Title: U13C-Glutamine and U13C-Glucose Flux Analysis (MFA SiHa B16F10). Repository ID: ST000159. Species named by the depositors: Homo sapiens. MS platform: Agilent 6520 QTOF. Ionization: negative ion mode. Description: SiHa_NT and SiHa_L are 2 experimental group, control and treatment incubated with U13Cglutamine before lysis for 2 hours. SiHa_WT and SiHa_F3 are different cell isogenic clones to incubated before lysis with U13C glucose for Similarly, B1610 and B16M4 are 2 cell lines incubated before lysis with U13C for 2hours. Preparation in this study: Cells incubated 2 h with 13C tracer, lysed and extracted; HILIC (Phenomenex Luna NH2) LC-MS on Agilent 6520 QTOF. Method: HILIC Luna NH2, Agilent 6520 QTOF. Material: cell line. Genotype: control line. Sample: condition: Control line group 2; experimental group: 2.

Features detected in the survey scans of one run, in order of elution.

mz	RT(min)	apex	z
280.236	3.78	1.0e3	-
739.530	3.78	9.7e2	-
241.073	3.80	2.3e3	-
779.555	3.80	2.3e3	-
758.554	3.80	1.8e3	-
740.543	3.80	1.3e3	1
251.201	3.80	1.2e3	-
265.266	3.80	1.1e3	-
728.527	3.80	9.0e2	-
219.046	3.80	8.6e2	-
259.246	3.82	1.4e3	-
254.219	3.82	1.4e3	-
840.546	3.82	1.0e3	-
337.232	3.82	8.6e2	-
760.559	3.83	1.5e3	-
285.044	3.83	1.3e3	-
263.258	3.83	1.2e3	-
370.128	3.83	1.2e3	-
724.508	3.85	1.5e3	-
209.073	3.85	1.3e3	-
143.109	3.85	1.1e3	-
226.018	3.85	1.1e3	-
780.560	3.85	9.9e2	-
283.030	3.87	2.8e3	-
113.024	3.87	1.7e3	-
249.181	3.87	1.1e3	-
219.042	3.87	9.1e2	-
706.509	3.88	1.6e3	-
775.557	3.90	1.5e3	-
839.563	3.90	1.3e3	-
297.244	3.92	2.3e3	-
841.566	3.92	2.3e3	1
482.175	3.92	1.8e3	-
817.563	3.92	9.1e2	-
283.087	3.92	8.9e2	-
736.497	3.95	2.0e3	-
441.315	3.95	1.7e3	-
818.582	3.95	9.8e2	-
371.139	3.97	2.2e3	-
483.156	3.98	1.0e3	-
